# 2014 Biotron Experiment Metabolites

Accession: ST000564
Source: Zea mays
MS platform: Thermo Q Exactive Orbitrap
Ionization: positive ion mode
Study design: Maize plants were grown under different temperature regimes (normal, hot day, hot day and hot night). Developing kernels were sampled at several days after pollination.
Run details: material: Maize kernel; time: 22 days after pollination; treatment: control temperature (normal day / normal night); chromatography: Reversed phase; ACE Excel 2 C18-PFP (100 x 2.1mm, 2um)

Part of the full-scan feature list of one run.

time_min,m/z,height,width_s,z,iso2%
0.73,364.8002,3.4e5,1,-,-
0.73,349.8836,3.3e5,2,-,-
0.73,374.9045,2.7e5,2,-,-
0.73,464.7373,2.4e5,2,-,-
0.73,382.7732,2.3e5,1,-,-
0.73,448.7621,1.7e5,2,-,-
0.73,315.9494,1.4e5,1,-,-
0.73,235.9124,1.2e5,1,-,-
0.73,319.8742,1.1e5,1,-,-
0.73,396.0570,9.9e4,2,-,-
0.73,127.1234,7.9e4,2,-,-
0.74,151.9513,1.3e6,2,-,-
0.74,196.8782,1.1e6,2,-,-
0.74,214.8499,1.0e6,2,-,-
0.74,251.0303,6.6e5,2,-,-
0.74,265.9231,4.2e5,2,-,-
0.74,280.8396,4.2e5,2,-,-
0.74,292.9338,3.4e5,2,-,-
0.74,348.7842,2.5e5,2,-,-
0.74,124.0373,2.0e5,5,-,-
0.74,153.9495,1.8e5,2,-,-
0.74,333.9100,1.5e5,1,-,-
0.74,135.9774,1.0e5,1,-,-
0.74,249.9493,9.8e4,1,-,-
0.74,216.0145,8.4e4,2,-,-
0.74,302.9879,8.2e4,2,-,-
0.74,253.0285,7.9e4,1,-,-
0.75,194.0327,1.4e6,2,1,7
0.75,112.8963,4.6e5,4,-,-
0.75,165.9879,4.3e5,2,-,-
0.75,210.9706,2.9e5,2,-,-
0.75,247.9124,1.8e5,2,-,-
0.75,198.8762,1.6e5,2,-,-
0.75,344.9047,1.5e5,2,-,-
0.75,332.8102,1.4e5,1,-,-
0.75,114.8931,1.2e5,4,-,-
0.75,235.0570,1.2e5,2,-,-
0.75,180.9038,1.1e5,2,-,-
0.75,301.9202,9.2e4,1,-,-
0.75,217.9385,7.7e4,2,-,-
0.75,176.8942,1.2e6,3,-,-
0.75,336.9487,1.1e6,3,1,13
0.75,310.8283,1.1e6,2,-,-
0.75,294.8547,5.7e5,3,-,-
0.75,320.9742,3.4e5,3,-,-
0.75,165.0738,3.3e5,2,-,-
0.75,234.1811,3.1e5,4,1,-
0.75,358.1013,2.8e5,3,1,-
0.75,312.8267,2.7e5,2,-,-
0.75,472.8820,2.4e5,2,-,-
0.75,225.0159,2.4e5,3,-,-
0.75,128.0323,2.4e5,2,-,-
0.75,446.7619,2.0e5,2,-,-
0.75,179.9821,1.9e5,2,-,-
0.75,144.0059,1.5e5,2,-,-
0.75,418.9522,1.5e5,2,-,-
0.75,456.9074,1.4e5,2,-,-
0.75,142.9481,1.3e5,2,-,-
0.75,178.0587,1.3e5,2,-,-
0.75,349.0066,1.3e5,2,-,-
0.75,383.8444,1.1e5,1,-,-
0.75,231.9384,1.0e5,2,-,-
0.75,160.9203,9.7e4,2,-,-
0.75,328.9311,9.1e4,1,-,-
0.75,544.7387,8.3e4,2,-,-
0.76,155.0427,1.4e6,2,-,-
0.76,320.1453,1.2e6,2,1,-
0.76,209.9563,1.1e6,3,-,-
0.76,192.9988,5.6e5,2,-,-
0.76,261.0370,5.3e5,4,-,-
0.76,243.0263,5.1e5,3,-,-
0.76,292.1977,4.4e5,2,-,-
0.76,366.0790,3.6e5,2,-,-
0.76,345.8890,3.5e5,3,-,-
0.76,142.0266,3.1e5,3,-,-
0.76,224.0761,3.0e5,2,-,-
0.76,197.1010,2.8e5,2,-,-
0.76,434.9265,2.7e5,2,-,-
0.76,110.0717,2.7e5,3,-,-
0.76,272.8727,2.4e5,2,-,-
0.76,311.0511,2.3e5,2,-,-
0.76,278.0635,2.3e5,2,-,-
0.76,329.9151,2.3e5,3,-,-
0.76,430.7879,1.8e5,2,-,-
0.76,184.9696,1.8e5,2,-,-
0.76,211.9549,1.6e5,3,-,-
0.76,173.9990,1.6e5,2,-,-
0.76,256.8985,1.5e5,2,-,-
0.76,304.1500,1.5e5,2,-,-
0.76,306.9492,1.5e5,2,-,-
0.76,237.1080,1.3e5,2,-,-
0.76,336.0690,1.3e5,1,-,-
0.76,120.9665,1.2e5,3,-,-
0.76,127.0757,1.2e5,3,-,-
0.76,202.9802,1.2e5,2,-,-
0.76,200.9472,1.1e5,2,-,-
0.76,262.0326,1.1e5,1,-,-
0.76,240.1078,9.9e4,2,-,-
0.76,481.8220,9.1e4,2,-,-
0.76,207.9857,8.0e4,1,-,-
0.76,176.1166,1.4e6,3,1,-
0.76,156.0269,1.2e6,2,-,-
0.76,193.9826,5.6e5,3,-,-
0.76,87.0561,5.6e5,2,-,-
0.76,283.0185,5.4e5,4,-,-
0.76,165.9668,4.7e5,3,-,-
0.76,210.9768,2.5e5,3,-,-
0.76,393.0902,2.4e5,2,-,-
0.76,248.9327,1.7e5,2,-,-
0.76,158.0925,1.6e5,2,-,-
0.76,70.0654,1.4e5,2,-,-
0.76,389.0244,1.2e5,3,-,-
0.76,163.0714,1.1e5,2,-,-
0.76,291.9592,1.1e5,1,-,-
0.76,203.1027,1.1e5,2,-,-
0.76,172.9523,9.3e4,2,-,-
0.76,195.9682,9.3e4,2,-,-
0.76,333.0580,8.6e4,2,-,-
0.76,157.0742,8.1e4,2,-,-
0.76,191.1391,7.9e4,2,-,-
0.76,407.1429,7.8e4,2,-,-
0.77,394.0736,6.7e5,2,1,-
0.77,150.0760,3.6e5,2,-,-
0.77,149.9925,2.4e5,3,-,-
0.77,358.9207,1.2e5,2,-,-
0.77,216.0632,1.2e5,2,-,-
0.77,306.0584,1.1e5,2,-,-
0.77,142.0975,8.2e4,2,-,-
0.77,74.0244,7.5e5,2,-,-
0.77,320.9647,7.0e5,2,-,-
0.77,110.0275,6.4e5,3,-,-
0.77,350.0843,6.2e5,3,-,-
0.77,142.0475,2.4e5,2,-,-
0.77,128.0111,2.3e5,2,-,-
0.77,296.1160,1.7e5,2,-,-
0.77,135.0419,1.6e5,2,-,-
0.77,342.9470,1.3e5,2,-,-
0.77,429.0694,1.0e5,2,-,-
0.77,293.1166,9.3e4,3,-,-
0.78,309.0577,7.4e5,4,-,-
0.78,359.0850,5.7e5,3,1,-
0.78,281.0629,5.6e5,3,-,-
0.78,407.1058,4.7e5,2,-,-
0.78,243.1073,3.0e5,3,-,-
0.78,224.9860,2.4e5,3,-,-
0.78,249.0455,2.4e5,4,-,-
0.78,72.0452,2.2e5,2,-,-
0.78,343.1112,2.0e5,3,-,-
0.78,265.0891,1.9e5,3,-,-
0.78,268.9825,1.4e5,3,-,-
0.78,429.0875,8.3e4,2,-,-
0.78,293.1454,7.2e5,2,-,-
0.78,168.0056,5.9e5,3,-,-
0.78,358.1848,4.6e5,2,-,-
0.78,186.0298,4.5e5,3,-,-
0.78,304.9910,4.0e5,3,-,-
0.78,258.1184,2.6e5,3,-,-
0.78,191.0403,2.5e5,3,-,-
0.78,158.0216,2.1e5,3,-,-
0.78,293.0839,1.9e5,3,-,-
0.78,341.0009,1.8e5,2,-,-
0.78,251.0607,1.7e5,2,-,-
0.78,266.1058,1.4e5,3,-,-
0.79,74.0608,1.3e6,5,-,-
0.79,151.0479,6.3e5,3,-,-
0.79,128.0709,6.1e5,11,-,-
0.79,206.0553,5.9e5,3,-,-
0.79,152.0319,5.8e5,4,-,-
0.79,315.1273,2.6e5,2,-,-
0.79,351.1374,2.2e5,2,-,-
0.79,262.9120,2.0e5,2,-,-
0.79,103.0871,1.8e5,3,-,-
0.79,251.1596,1.7e5,2,-,-
0.79,125.0965,1.7e5,5,-,-
0.79,208.0482,1.7e5,1,-,-
0.79,351.1247,1.7e5,2,-,-
0.79,316.1235,7.0e5,3,1,-
0.79,202.0596,6.7e5,3,2,-
0.79,161.1286,5.8e5,6,-,-
0.79,251.0528,4.8e5,3,-,-
0.79,302.1442,3.7e5,2,-,-
0.79,288.1287,3.1e5,3,-,-
0.79,194.0711,3.1e5,2,-,-
0.79,83.0499,3.1e5,5,-,-
0.79,213.0966,2.6e5,3,-,-
0.79,465.0791,2.1e5,2,-,-
0.79,235.0211,1.5e5,2,-,-
0.79,135.0652,1.3e5,6,-,-
0.79,383.0749,1.3e5,2,-,-
0.79,209.0123,1.2e5,3,-,-
0.80,293.0989,5.7e5,2,-,-
0.80,210.0458,3.6e5,2,-,-
0.80,387.1467,2.7e5,3,-,-
0.80,501.0899,2.6e5,3,-,-
0.80,367.1023,2.2e5,3,-,-
0.80,132.0657,1.9e5,4,-,-
0.80,127.0757,1.7e5,3,-,-
0.80,235.0784,1.7e5,2,-,-
0.80,407.0656,1.7e5,5,-,-
0.80,208.0134,1.7e5,2,-,-
0.80,409.0821,1.4e5,2,-,-
0.80,210.0971,1.4e5,4,-,-
0.80,111.0445,1.3e6,9,1,-
0.80,188.0665,7.1e5,3,-,-
0.80,292.0914,6.4e5,2,2,-
0.80,291.0832,5.9e5,3,2,-
0.80,132.0544,4.8e5,5,-,-
0.80,170.0577,4.6e5,3,-,-
0.80,249.0372,4.3e5,3,-,-
0.80,224.9561,4.1e5,3,-,-
0.80,193.0631,3.7e5,2,-,-
0.80,279.0474,3.6e5,4,-,-
0.80,131.0473,3.3e5,4,-,-
0.80,135.0846,2.0e5,1,-,-
0.80,234.0969,1.2e5,3,-,-
0.81,90.5264,7.7e5,5,-,-
0.81,252.1077,6.7e5,3,-,-
0.81,277.1390,4.6e5,3,-,-
0.81,223.9722,4.2e5,2,-,-
0.81,228.1445,4.2e5,4,-,-
0.81,226.1282,2.4e5,3,-,-
0.81,256.1027,2.1e5,6,-,-
0.81,168.0653,2.0e5,2,-,-
0.81,447.1022,1.9e5,4,-,-
0.81,449.1176,1.6e5,3,-,-
0.81,75.0316,1.4e5,4,-,-
0.81,466.0630,1.4e5,2,-,-
0.81,550.1650,1.1e5,2,-,-
0.81,149.0574,1.2e6,3,-,-
0.81,249.0633,5.3e5,3,-,-
0.81,207.9985,4.7e5,2,-,-
0.81,130.0976,2.6e5,6,-,-
0.81,337.1717,2.1e5,2,-,-
0.81,142.0978,1.7e5,3,-,-
0.81,124.0394,1.6e5,3,-,-
0.81,161.0447,1.6e5,3,-,-
0.81,238.0916,1.5e5,3,-,-
0.81,208.9820,1.5e5,3,-,-
0.81,228.1076,1.5e5,3,-,-
0.81,275.5864,1.4e5,1,-,-
0.81,192.0242,1.3e5,4,-,-
0.81,290.0637,1.3e5,2,-,-
0.81,487.0013,1.2e5,2,-,-
0.81,295.1133,1.0e5,2,-,-
0.81,243.1182,8.7e4,1,-,-
0.82,122.0274,1.3e6,3,-,-
0.82,164.0918,1.0e6,2,-,-
0.82,408.0897,8.1e5,3,1,-
0.82,221.1130,6.4e5,3,-,-
0.82,131.0340,6.1e5,3,-,-
0.82,290.0753,3.3e5,4,-,-
0.82,368.0860,3.0e5,3,-,-
0.82,105.0552,2.4e5,3,-,-
0.82,233.0633,2.1e5,3,-,-
0.82,215.0179,2.0e5,2,-,-
0.82,471.0281,1.9e5,2,-,-
0.82,123.0655,1.8e5,4,-,-
0.82,366.0705,1.8e5,3,-,-
0.82,143.0706,1.8e5,28,-,-
0.82,445.0867,1.5e5,3,-,-
0.82,259.0690,1.5e5,2,-,-
0.82,201.0160,1.2e5,3,-,-
0.82,192.0555,1.1e5,3,-,-
0.82,387.1070,1.1e5,3,-,-
0.82,201.1233,9.7e4,2,-,-
0.83,383.0946,8.9e5,2,1,-
0.83,150.1123,8.5e5,2,-,-
0.83,280.0921,7.5e5,2,-,-
0.83,205.1546,2.3e5,2,-,-
0.83,663.1745,2.1e5,1,-,-
0.83,498.1134,1.7e5,2,-,-
0.83,260.0527,1.6e5,2,-,-
0.83,358.1705,1.5e5,2,-,-
0.83,384.0583,1.5e5,2,-,-
0.83,182.0908,1.1e5,2,-,-
0.83,332.0753,1.0e5,3,-,-
0.83,183.0212,8.7e4,3,-,-
0.83,166.0533,1.3e6,3,1,-
0.83,492.1934,5.9e5,2,1,-
0.83,647.1998,5.5e5,2,1,-
0.83,309.1286,4.8e5,3,-,-
0.83,103.0396,4.7e5,13,-,-
0.83,198.0852,4.5e5,2,-,-
0.83,115.0393,4.4e5,3,-,-
0.83,177.0618,3.9e5,3,-,-
0.83,459.1824,3.4e5,3,-,-
0.83,266.1596,2.8e5,2,-,-
0.83,191.0661,2.8e5,2,-,-
0.83,173.0421,2.5e5,3,-,-
0.83,357.1043,2.3e5,3,-,-
0.83,517.1736,2.2e5,3,-,-
0.83,356.0962,2.2e5,2,-,-
0.83,104.0349,1.8e5,3,-,-
0.83,481.1640,1.7e5,3,-,-
0.83,216.0571,1.5e5,2,-,-
0.83,168.0867,1.3e5,3,-,-
0.84,446.1510,9.7e5,3,1,-
0.84,181.0707,7.8e5,3,-,-
0.84,367.1209,6.4e5,3,1,-
0.84,280.9955,3.3e5,3,-,-
0.84,358.1124,2.5e5,3,-,-
0.84,152.0708,2.4e5,2,-,-
0.84,388.1441,2.1e5,2,-,-
0.84,164.1288,2.0e5,2,-,-
0.84,445.1668,1.9e5,3,-,-
0.84,423.1257,1.7e5,3,-,-
0.84,120.1019,1.5e5,3,-,-
0.84,345.1390,1.4e5,2,-,-
0.84,113.0714,1.3e5,11,-,-
0.84,282.1181,1.2e5,3,-,-
0.84,128.0457,1.1e5,3,-,-
0.84,73.0290,1.1e5,3,-,-
0.84,112.0874,1.0e5,4,-,-
0.84,156.0656,7.9e4,1,-,-
0.84,190.1315,6.1e5,2,-,-
0.84,196.5471,4.8e5,3,-,-
0.84,313.1129,4.5e5,3,-,-
0.84,148.5362,1.9e5,4,-,-
0.84,274.0513,1.7e5,3,-,-
0.84,332.0856,1.6e5,2,-,-
0.84,111.0921,1.1e5,3,-,-
0.85,266.0649,5.0e5,3,2,-
0.85,90.0919,2.6e5,2,-,-
0.85,270.1001,2.4e5,3,-,-
0.85,140.0683,2.3e5,4,-,-
0.85,143.0343,1.4e5,32,-,-
0.85,162.0073,1.3e5,3,-,-
0.85,397.0657,1.3e5,2,-,-
0.85,120.0254,1.2e5,2,-,-
0.85,125.0712,9.0e4,6,-,-
0.85,306.2134,1.3e6,1,-,-
0.85,416.1759,6.7e5,2,-,-
0.85,265.0228,5.2e5,3,-,-
0.85,182.9853,2.7e5,4,-,-
0.85,353.0837,2.2e5,2,-,-
0.85,184.9856,2.0e5,3,-,-
0.85,81.5213,1.5e5,3,-,-
0.85,290.5775,8.7e4,3,-,-
0.85,323.0738,8.4e4,1,-,-
0.85,283.0861,8.1e4,2,-,-
0.86,79.0186,1.3e6,3,-,-
0.86,201.0520,1.0e6,4,2,-
0.86,159.9692,8.2e5,4,-,-
0.86,88.0238,7.0e5,4,-,-
0.86,126.0528,6.5e5,2,-,-
0.86,267.0731,4.7e5,3,2,-
0.86,337.1101,2.8e5,5,-,-
0.86,148.9756,2.7e5,3,-,-
0.86,142.0267,2.3e5,3,-,-
0.86,70.0134,1.9e5,5,-,-
0.86,128.0233,1.9e5,3,-,-
0.86,284.0793,1.3e5,3,-,-
0.86,167.0129,1.1e5,3,-,-
0.86,302.1440,9.3e4,1,-,-
0.86,131.0277,8.2e4,2,-,-
0.86,113.0967,8.2e4,26,-,-
0.86,291.1299,1.3e6,2,-,-
0.86,140.5389,9.5e5,5,-,-
0.86,141.9588,9.2e5,4,-,-
0.86,130.5260,5.7e5,3,-,-
0.86,99.5317,5.6e5,6,-,-
0.86,136.9533,5.1e5,4,-,-
0.86,139.9823,5.0e5,3,-,-
0.86,116.9665,3.9e5,2,-,-
0.86,151.0390,3.8e5,3,-,-
0.86,118.9428,3.6e5,4,-,-
0.86,267.0385,3.6e5,6,-,-
0.86,158.9614,3.4e5,4,-,-
0.86,178.0711,3.0e5,3,-,-
0.86,135.9454,2.7e5,3,-,-
0.86,227.0505,2.3e5,2,-,-
0.86,130.9653,2.1e5,3,-,-
0.86,240.0709,2.1e5,2,-,-
0.86,455.1156,2.0e5,1,-,-
0.86,122.0195,2.0e5,3,-,-
0.86,192.0464,1.6e5,1,-,-
0.86,153.9558,1.6e5,3,-,-
0.86,113.9641,1.5e5,2,-,-
0.86,94.0658,1.5e5,92,-,-
0.86,279.1188,1.4e5,4,-,-
0.86,102.0346,1.3e5,2,-,-
0.86,316.9943,1.2e5,3,-,-
0.86,163.9404,1.1e5,1,-,-
0.86,91.0282,1.1e5,2,-,-
0.86,171.9919,9.3e4,1,-,-
0.86,100.9995,8.6e4,2,-,-
0.87,439.1420,5.8e5,2,-,-
0.87,281.0704,4.4e5,2,-,-
0.87,262.1033,3.2e5,3,-,-
0.87,159.0512,3.1e5,2,-,-
0.87,100.0400,2.8e5,121,-,-
0.87,166.0863,2.7e5,3,-,-
0.87,434.1871,2.2e5,2,-,-
0.87,89.0353,1.5e5,317,-,-
0.87,200.0760,5.5e5,1,-,-
0.87,282.0779,3.9e5,1,-,-
0.87,404.0248,2.5e5,2,-,-
0.87,235.0921,1.5e5,2,-,-
0.87,177.1231,1.4e5,2,-,-
0.87,113.0462,8.2e4,3,-,-
